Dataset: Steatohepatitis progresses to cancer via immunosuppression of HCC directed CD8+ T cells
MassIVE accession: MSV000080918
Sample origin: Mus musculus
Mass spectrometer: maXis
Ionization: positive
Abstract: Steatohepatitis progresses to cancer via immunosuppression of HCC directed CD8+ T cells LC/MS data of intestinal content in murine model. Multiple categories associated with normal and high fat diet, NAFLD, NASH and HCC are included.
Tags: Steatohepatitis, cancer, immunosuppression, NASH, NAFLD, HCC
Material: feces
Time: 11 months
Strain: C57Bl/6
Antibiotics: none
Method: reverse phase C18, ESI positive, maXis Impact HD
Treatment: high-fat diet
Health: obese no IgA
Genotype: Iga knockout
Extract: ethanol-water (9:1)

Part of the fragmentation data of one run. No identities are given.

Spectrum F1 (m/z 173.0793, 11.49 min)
major (over 15%): 173.0790. minor (up to 15%): 129.0208, 132.0945, 133.9310, 151.9453, 161.0265.

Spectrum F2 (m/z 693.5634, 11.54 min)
major (over 15%): 693.5665. minor (up to 15%): 147.1131, 355.2694, 356.9171, 379.0516, 471.4184, 551.5005, 690.5568, 691.4455, 691.5143.

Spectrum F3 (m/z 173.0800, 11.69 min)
major (over 15%): 130.0614, 133.9299, 173.0786. minor (up to 15%): 104.9902, 139.0152, 158.0812.

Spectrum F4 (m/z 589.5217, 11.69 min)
major (over 15%): 587.4953, 587.5477, 589.5224. minor (up to 15%): 184.0649, 187.1518, 264.2720, 419.3815, 557.4031, 571.5156, 587.3759.

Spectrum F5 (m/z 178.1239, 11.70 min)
major (over 15%): 135.9264, 178.1247. minor (up to 15%): 91.0539, 95.0610, 119.0466, 137.9249, 138.9082, 155.9334, 163.0846.

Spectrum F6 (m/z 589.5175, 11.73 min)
major (over 15%): 307.2801, 587.5572, 589.5250. minor (up to 15%): 107.0836, 204.0892, 318.2526, 334.2406, 571.5041, 587.3946, 587.5087.

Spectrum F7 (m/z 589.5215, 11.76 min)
major (over 15%): 587.4098, 589.5263. minor (up to 15%): 110.0980, 264.2720, 293.2564, 420.8261, 549.0172, 574.5676, 586.4135, 587.5581.

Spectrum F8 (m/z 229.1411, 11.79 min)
major (over 15%): 229.1444. minor (up to 15%): 107.0579, 116.0696, 123.1246, 145.9580, 163.0030, 163.9685, 186.9750, 203.1235, 211.1133.

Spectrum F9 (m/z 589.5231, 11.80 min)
major (over 15%): 223.1724, 310.3066, 587.4886, 589.5233. minor (up to 15%): 99.0778, 565.3996, 571.4119, 571.5167, 587.4297, 587.5297.

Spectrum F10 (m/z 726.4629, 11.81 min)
major (over 15%): 685.4374, 686.4422. minor (up to 15%): 339.2905, 552.3396, 663.4520, 664.4592, 685.2927, 685.3337, 687.4417, 724.5249.

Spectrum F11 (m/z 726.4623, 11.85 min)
major (over 15%): 685.4368, 686.4417. minor (up to 15%): 607.3945, 663.4556, 664.4608, 685.0983, 685.3031, 687.4379, 688.4466, 724.4092.

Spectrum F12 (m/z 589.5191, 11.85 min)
major (over 15%): 107.0851, 587.4970, 587.5500, 589.5219. minor (up to 15%): 201.1528, 562.2642, 570.4927, 574.5507, 575.5795, 586.4915.

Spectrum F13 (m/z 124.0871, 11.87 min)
major (over 15%): 124.0869. minor (up to 15%): 116.9740.

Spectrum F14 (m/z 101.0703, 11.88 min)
major (over 15%): 101.0712. minor (up to 15%): 98.0078.

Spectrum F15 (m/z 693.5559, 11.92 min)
major (over 15%): 551.5076, 552.5377, 553.5402, 693.5657. minor (up to 15%): 115.0369, 117.0913, 380.2390, 690.4736, 690.5266, 691.4572.

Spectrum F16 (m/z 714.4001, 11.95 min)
major (over 15%): 126.0523, 138.0522, 186.0782, 204.0851, 206.1094, 264.2729, 366.1419, 539.5290, 577.5143, 714.4011.

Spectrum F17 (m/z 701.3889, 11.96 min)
major (over 15%): 138.0568, 144.0656, 184.0738, 186.0739, 278.9997, 366.1459, 438.7931, 698.4446, 698.9533, 701.3902.

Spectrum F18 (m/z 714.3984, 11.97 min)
major (over 15%): 138.0543, 144.0658, 186.0762, 192.9642, 204.0847, 280.9963, 366.1437, 422.0644, 539.5346, 577.5257.

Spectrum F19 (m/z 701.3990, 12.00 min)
major (over 15%): 126.0576, 184.0744, 204.0858, 366.1461, 381.0362, 496.3416, 698.4545, 698.9544, 699.4768, 701.4002.

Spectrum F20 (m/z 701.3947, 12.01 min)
major (over 15%): 145.0711, 184.0723, 186.0769, 366.1445, 381.0417, 698.4511, 698.9553, 699.4730, 701.3909. minor (up to 15%): 297.0059.

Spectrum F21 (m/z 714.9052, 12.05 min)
major (over 15%): 144.0670, 184.0760, 186.0784, 204.0819, 279.0046, 297.0175, 309.0136, 320.0229, 366.1438, 577.5218.

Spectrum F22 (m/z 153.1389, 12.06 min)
major (over 15%): 153.1390. minor (up to 15%): 152.0773, 153.0711, 153.1071.

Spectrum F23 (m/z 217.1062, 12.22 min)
major (over 15%): 217.1088. minor (up to 15%): 80.9457, 90.9760, 130.0694, 133.9301, 174.9544, 177.1132, 177.1402, 182.8915.

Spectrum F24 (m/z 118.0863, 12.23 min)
major (over 15%): 116.9733, 118.0860. minor (up to 15%): 117.0786, 117.9567.

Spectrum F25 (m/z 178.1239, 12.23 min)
major (over 15%): 119.0492, 178.1265. minor (up to 15%): 122.0607, 153.9361.

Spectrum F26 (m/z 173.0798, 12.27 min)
major (over 15%): 173.0781. minor (up to 15%): 128.1076, 130.0575, 130.9330, 151.9395.

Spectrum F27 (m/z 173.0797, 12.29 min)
major (over 15%): 130.0597, 173.0799. minor (up to 15%): 132.1062.

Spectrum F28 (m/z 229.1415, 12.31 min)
major (over 15%): 163.9653, 229.1445. minor (up to 15%): 90.9742, 91.9795, 139.0459, 142.9751, 146.9547, 184.8949, 201.1158, 207.0004.

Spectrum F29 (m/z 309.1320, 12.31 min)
major (over 15%): 85.0246, 111.1179, 184.9007, 206.0201, 220.9062, 241.0054, 255.1193, 261.8954, 263.2472, 307.1392.

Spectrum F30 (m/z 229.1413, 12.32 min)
major (over 15%): 184.8874, 229.1411. minor (up to 15%): 107.0832, 142.9889, 170.0830, 186.9820, 187.1226, 190.0932, 202.9077.
